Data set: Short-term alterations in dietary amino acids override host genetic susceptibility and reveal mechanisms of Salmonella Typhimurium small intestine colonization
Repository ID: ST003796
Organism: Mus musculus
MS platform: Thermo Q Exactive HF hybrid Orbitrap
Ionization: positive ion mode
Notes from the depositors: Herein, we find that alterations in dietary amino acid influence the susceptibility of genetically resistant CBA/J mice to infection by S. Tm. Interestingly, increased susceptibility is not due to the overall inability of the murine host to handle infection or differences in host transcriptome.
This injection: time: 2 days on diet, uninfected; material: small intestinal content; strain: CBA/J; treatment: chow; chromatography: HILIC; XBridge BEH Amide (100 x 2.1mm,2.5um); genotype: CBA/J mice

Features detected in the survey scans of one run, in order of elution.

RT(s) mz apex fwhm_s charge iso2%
476 145.1448 1.1e6 4 1 -
476 370.2083 5.7e5 6 1 -
476 434.2243 1.2e6 5 1 -
476 289.1505 8.8e5 5 - -
476 342.1559 6.7e5 4 1 -
476 324.1300 4.9e5 5 - -
476 190.1186 9.1e5 6 - -
476 546.2876 8.1e5 4 1 -
476 233.1496 7.1e5 6 1 -
476 595.3561 5.6e5 5 1 -
476 357.1766 5.1e5 7 - -
477 431.2247 1.4e6 5 - -
477 357.2494 7.9e5 19 1 -
477 331.1246 4.8e5 5 1 -
477 429.7374 1.0e6 4 2 -
477 774.9333 5.1e5 4 2 -
477 535.2441 4.9e5 5 1 -
477 290.1345 1.3e6 6 1 -
477 173.0921 6.4e5 2 - -
477 287.1171 2.2e6 5 - -
477 660.4287 1.4e6 4 1 -
478 534.2405 2.3e6 4 - -
478 361.1979 1.5e6 4 - -
478 459.1971 1.1e6 5 - -
478 392.1595 8.4e5 4 1 -
478 518.2456 4.7e5 6 - -
478 291.1297 7.5e5 6 1 -
478 74.0964 3.7e6 9 - -
478 224.1129 2.3e6 22 - -
478 388.1823 1.3e6 4 1 -
478 738.8515 4.9e5 4 2 -
478 88.0397 4.6e5 5 - -
479 266.1234 3.6e6 22 - -
479 749.3670 7.0e5 5 - -
479 627.2494 5.5e5 5 1 -
479 200.1030 1.8e6 2 1 -
479 650.3818 7.8e5 6 2 -
479 333.1766 6.9e5 5 1 -
479 672.3340 4.9e5 12 1 -
480 348.1763 9.4e5 5 1 -
